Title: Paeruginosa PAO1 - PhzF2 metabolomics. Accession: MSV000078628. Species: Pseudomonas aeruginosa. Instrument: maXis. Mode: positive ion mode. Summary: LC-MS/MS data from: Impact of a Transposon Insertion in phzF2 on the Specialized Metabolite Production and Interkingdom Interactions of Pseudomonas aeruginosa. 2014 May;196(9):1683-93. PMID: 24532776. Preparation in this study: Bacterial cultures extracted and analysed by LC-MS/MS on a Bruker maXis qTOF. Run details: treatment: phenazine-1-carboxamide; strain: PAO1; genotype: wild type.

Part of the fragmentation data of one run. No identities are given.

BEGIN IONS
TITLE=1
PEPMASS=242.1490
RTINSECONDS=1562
184.077 100
159.067 56
185.083 53
172.076 27
168.081 20
186.092 19
160.075 17
170.063 10
173.079 8
130.039 5
133.989 5
155.968 5
143.059 5
143.966 5
169.087 5
147.118 5
183.954 5
184.993 5
199.098 5
130.066 4
156.088 4
197.079 4
208.058 4
239.851 4
180.064 4
198.090 4
145.053 3
128.053 3
END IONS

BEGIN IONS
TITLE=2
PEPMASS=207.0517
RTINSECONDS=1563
179.061 100
152.049 36
170.061 23
180.062 19
171.056 15
153.046 15
130.041 8
102.034 6
197.073 6
125.039 6
128.051 5
178.054 5
129.045 4
181.058 3
126.036 2
END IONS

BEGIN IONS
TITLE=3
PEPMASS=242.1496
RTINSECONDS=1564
184.076 100
159.068 56
185.083 48
172.077 27
186.089 22
168.082 16
173.084 11
158.063 10
145.056 7
160.072 6
130.065 6
198.091 6
192.056 4
131.068 4
174.090 3
128.067 3
185.857 3
105.036 3
120.044 3
170.060 3
212.107 3
169.081 3
199.098 3
END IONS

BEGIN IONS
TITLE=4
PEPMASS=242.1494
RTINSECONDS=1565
184.077 100
159.069 61
185.084 51
172.076 32
168.082 20
173.084 14
160.074 11
186.090 11
130.066 10
198.091 8
120.042 6
174.088 5
145.053 4
126.008 3
131.066 3
199.095 3
146.057 3
105.034 3
128.063 3
170.067 3
171.976 3
214.131 3
132.965 3
144.038 3
145.001 3
212.107 3
158.061 2
161.079 2
183.069 2
END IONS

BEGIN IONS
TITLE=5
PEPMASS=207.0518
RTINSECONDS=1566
179.061 100
152.049 53
180.063 32
153.047 18
170.060 14
130.041 11
125.039 10
154.044 7
171.056 7
102.034 6
129.045 6
178.055 5
128.048 5
197.067 5
155.068 2
99.024 2
142.083 2
176.977 2
100.015 2
131.040 2
168.844 2
END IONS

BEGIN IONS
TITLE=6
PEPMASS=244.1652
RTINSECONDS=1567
159.069 100
172.076 40
184.076 26
185.082 14
160.073 13
173.082 7
186.091 6
242.155 5
168.083 5
198.092 3
158.060 3
145.055 3
187.094 3
146.061 2
167.076 2
END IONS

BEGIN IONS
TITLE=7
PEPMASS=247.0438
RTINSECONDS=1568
245.174 100
160.072 61
159.068 39
161.076 16
173.079 14
172.078 13
244.170 13
131.073 7
121.049 6
103.051 6
130.066 5
116.050 5
158.068 5
174.086 5
146.056 5
END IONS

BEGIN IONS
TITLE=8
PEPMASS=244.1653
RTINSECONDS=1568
159.069 100
172.076 35
184.076 16
160.072 13
173.082 8
185.084 8
186.090 6
158.062 5
130.066 4
174.085 4
145.054 3
168.082 3
187.096 3
198.088 2
242.155 2
END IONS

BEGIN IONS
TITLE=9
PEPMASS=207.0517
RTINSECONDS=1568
179.062 100
152.050 49
153.044 21
170.059 14
171.056 14
180.061 12
130.042 9
128.051 9
129.046 7
178.055 5
125.038 4
197.069 4
120.047 4
143.045 4
102.032 3
149.064 3
207.050 3
154.046 3
169.972 3
198.069 3
145.123 3
163.909 3
178.826 2
179.003 2
181.061 2
END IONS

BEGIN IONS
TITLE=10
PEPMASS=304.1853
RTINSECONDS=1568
286.181 100
247.047 29
287.189 24
212.241 12
176.071 10
174.055 8
177.073 8
266.161 8
158.062 7
268.171 7
263.173 6
109.103 5
247.001 5
288.121 5
261.065 5
288.185 5
228.980 5
159.069 5
189.072 5
202.894 5
160.070 4
187.063 4
216.099 4
172.070 4
198.087 4
248.051 3
END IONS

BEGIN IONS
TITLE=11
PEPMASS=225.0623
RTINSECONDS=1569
179.061 100
180.064 15
207.056 13
197.072 6
152.050 6
153.046 3
208.060 2
171.056 2
END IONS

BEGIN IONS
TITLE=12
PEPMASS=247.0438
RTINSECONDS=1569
245.174 100
160.072 82
159.068 69
173.080 28
172.074 25
244.169 21
161.075 17
174.090 17
131.069 11
120.044 8
116.050 6
146.059 6
157.085 6
177.044 6
147.060 5
86.961 5
110.048 5
176.073 5
115.894 5
133.086 5
165.936 5
168.985 5
END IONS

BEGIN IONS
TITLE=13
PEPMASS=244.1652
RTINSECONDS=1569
159.068 100
172.077 34
160.073 13
173.082 8
184.076 5
130.065 4
186.091 3
185.080 3
158.061 2
END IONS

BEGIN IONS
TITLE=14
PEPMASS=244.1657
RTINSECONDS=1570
159.069 100
172.076 28
160.073 14
173.082 8
130.067 3
146.059 2
END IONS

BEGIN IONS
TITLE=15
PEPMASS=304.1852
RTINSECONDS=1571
286.180 100
159.068 56
176.070 33
198.092 31
287.181 26
132.046 22
160.074 21
175.066 21
186.095 14
199.099 13
162.054 13
172.077 12
184.077 12
188.072 11
158.061 11
185.081 11
174.055 9
268.171 9
144.041 8
226.125 8
288.181 8
134.060 8
210.097 8
254.153 7
197.083 6
202.085 6
212.231 6
109.100 6
228.147 6
105.061 6
119.964 5
120.050 5
145.053 5
130.069 4
146.065 4
149.093 4
END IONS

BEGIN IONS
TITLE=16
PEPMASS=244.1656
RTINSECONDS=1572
159.069 100
172.077 27
160.073 13
173.082 10
130.065 3
END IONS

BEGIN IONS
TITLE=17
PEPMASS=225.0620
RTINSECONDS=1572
179.061 100
180.064 23
207.057 18
197.071 10
152.050 9
181.075 5
208.060 4
153.045 4
128.051 4
170.056 3
198.073 3
171.056 3
182.065 2
END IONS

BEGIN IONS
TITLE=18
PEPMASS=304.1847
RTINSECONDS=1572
286.181 100
159.068 58
198.092 37
158.062 31
287.182 29
176.070 24
174.057 19
162.055 18
226.121 17
185.083 16
175.061 15
186.053 15
160.076 15
188.066 14
130.066 14
172.075 14
199.095 12
146.059 10
184.078 9
173.077 8
177.077 8
186.092 8
227.127 8
183.068 7
212.109 7
200.108 7
134.060 6
202.090 6
288.183 6
174.090 6
285.827 6
118.997 5
163.061 5
187.098 5
73.944 5
144.042 5
END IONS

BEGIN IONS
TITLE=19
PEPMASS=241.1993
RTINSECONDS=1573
159.069 100
172.076 33
130.066 7
173.084 6
160.077 5
END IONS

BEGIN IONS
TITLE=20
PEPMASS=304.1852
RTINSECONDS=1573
286.180 100
159.068 46
198.092 25
160.075 23
158.062 20
176.072 20
132.045 17
162.054 17
146.061 14
172.074 14
196.076 14
175.061 14
188.069 13
184.076 13
185.081 11
134.059 11
287.186 11
177.076 9
183.072 8
212.108 8
130.032 7
224.104 7
226.128 7
240.140 7
268.167 7
174.057 6
182.097 6
103.054 6
168.010 6
186.058 6
202.083 5
203.089 5
144.048 5
173.081 5
119.079 5
201.082 5
END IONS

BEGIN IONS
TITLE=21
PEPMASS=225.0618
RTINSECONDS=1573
179.060 100
207.055 18
180.063 17
152.049 9
181.073 8
153.046 6
191.002 5
171.057 4
127.982 4
208.059 4
197.075 4
149.095 3
125.009 3
98.960 3
127.045 3
156.985 3
178.937 3
182.080 3
198.995 3
END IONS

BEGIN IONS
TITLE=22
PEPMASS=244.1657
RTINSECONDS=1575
159.069 100
172.076 25
160.073 10
173.082 8
END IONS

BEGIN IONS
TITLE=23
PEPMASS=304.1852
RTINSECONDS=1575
286.181 100
159.067 65
158.063 34
198.091 34
176.070 25
160.074 24
287.183 24
174.055 22
162.056 22
184.078 21
132.044 15
188.072 15
175.060 15
172.079 14
213.238 13
226.121 12
186.058 12
216.108 10
258.146 10
116.054 9
185.084 9
200.071 9
175.090 8
103.053 8
133.049 8
171.070 8
176.935 8
183.062 8
146.042 7
146.063 7
240.140 7
196.072 7
201.074 7
212.111 7
210.095 7
244.176 6
END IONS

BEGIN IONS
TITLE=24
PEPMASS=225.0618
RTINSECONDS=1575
179.061 100
207.058 18
180.064 17
197.071 13
152.049 11
117.977 5
84.948 5
169.079 5
100.932 4
116.975 4
128.049 4
128.950 4
130.046 4
146.056 4
171.063 4
198.076 4
153.047 4
181.073 4
114.949 4
125.039 3
208.062 3
END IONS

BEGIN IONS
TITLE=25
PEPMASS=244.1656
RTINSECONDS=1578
159.069 100
172.076 30
160.073 14
173.083 8
130.066 4
186.093 2
158.062 2
146.059 2
END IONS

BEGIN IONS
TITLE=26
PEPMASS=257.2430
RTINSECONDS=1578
159.069 100
186.092 36
172.077 17
162.056 17
158.061 9
175.063 8
144.046 6
130.065 5
173.083 4
214.123 4
242.152 3
176.072 3
200.107 3
120.044 3
END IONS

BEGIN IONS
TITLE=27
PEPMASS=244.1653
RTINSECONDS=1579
159.069 100
172.076 36
160.073 17
173.081 9
174.090 7
146.059 5
132.081 3
186.093 3
158.059 2
161.077 2
131.078 2
END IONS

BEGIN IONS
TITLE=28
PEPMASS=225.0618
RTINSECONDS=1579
179.061 100
180.063 25
197.074 13
198.077 12
116.980 8
211.089 8
132.045 7
207.057 6
152.048 6
171.061 5
END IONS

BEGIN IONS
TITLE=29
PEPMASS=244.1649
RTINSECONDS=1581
159.068 100
172.075 38
160.073 21
173.083 12
130.065 9
186.095 6
146.061 6
145.054 5
133.971 4
117.059 4
132.083 4
158.822 4
155.874 3
END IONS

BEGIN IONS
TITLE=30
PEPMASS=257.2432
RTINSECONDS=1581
159.069 100
186.092 33
172.077 21
162.056 17
175.063 7
158.060 7
144.045 5
214.124 4
130.066 3
200.106 3
173.084 3
242.155 2
END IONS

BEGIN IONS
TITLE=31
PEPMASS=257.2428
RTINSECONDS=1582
159.069 100
186.092 31
172.077 25
162.056 22
158.061 9
144.045 5
175.064 4
200.107 4
214.124 4
130.066 4
173.084 3
116.051 3
242.153 2
END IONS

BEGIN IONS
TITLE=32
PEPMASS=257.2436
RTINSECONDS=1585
159.069 100
186.092 36
162.055 24
172.077 23
158.061 8
214.123 6
175.064 5
144.045 5
200.107 4
130.065 3
173.084 3
176.070 3
116.050 2
120.045 2
END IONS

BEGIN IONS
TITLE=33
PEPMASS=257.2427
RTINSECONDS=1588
159.069 100
186.092 42
172.075 26
162.055 22
158.063 9
175.064 8
130.065 8
214.122 7
144.045 7
242.153 5
173.084 5
116.050 4
120.044 3
176.066 3
200.108 3
228.140 3
184.074 2
END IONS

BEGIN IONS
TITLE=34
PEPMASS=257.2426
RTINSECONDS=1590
159.069 100
186.091 50
172.076 34
162.057 20
158.059 19
175.065 16
144.044 9
199.102 8
200.110 8
130.069 7
198.096 6
159.000 6
177.038 5
214.118 5
228.138 5
116.047 5
173.084 5
120.043 4
176.069 4
242.156 4
145.056 3
END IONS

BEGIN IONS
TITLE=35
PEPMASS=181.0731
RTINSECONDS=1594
181.076 100
154.065 10
127.057 6
95.048 6
114.950 5
137.105 5
153.057 5
179.062 5
97.966 5
155.064 4
END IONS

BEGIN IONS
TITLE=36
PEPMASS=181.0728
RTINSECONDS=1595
181.076 100
154.066 14
179.059 9
145.066 6
102.037 5
140.047 5
155.057 5
128.056 5
147.055 5
153.049 5
166.057 4
END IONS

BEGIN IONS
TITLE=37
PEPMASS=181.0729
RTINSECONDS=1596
181.077 100
155.060 12
154.065 11
130.043 7
127.059 5
117.056 4
126.970 4
153.057 4
179.063 3
128.048 3
END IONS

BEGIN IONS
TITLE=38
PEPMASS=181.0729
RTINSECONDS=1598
154.065 100
179.066 60
155.067 35
127.055 34
128.052 24
153.054 21
120.047 20
170.062 20
102.032 19
129.039 18
130.040 17
END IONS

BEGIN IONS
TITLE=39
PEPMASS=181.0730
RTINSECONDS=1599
154.067 100
129.046 49
153.057 47
179.062 46
155.067 36
128.049 31
145.067 29
102.032 23
127.050 23
147.051 20
175.033 17
140.052 17
130.041 16
150.092 16
130.073 14
146.056 13
END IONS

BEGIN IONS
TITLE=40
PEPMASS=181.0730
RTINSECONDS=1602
181.077 100
154.065 12
179.062 5
127.054 4
130.039 2
129.047 2
97.970 2
147.070 2
104.049 2
156.068 2
153.053 1
120.037 1
127.070 1
161.128 1
171.055 1
103.079 1
146.061 1
90.012 1
145.061 1
152.049 1
155.065 1
166.052 1
134.983 1
149.052 1
102.034 1
128.049 1
103.054 1
END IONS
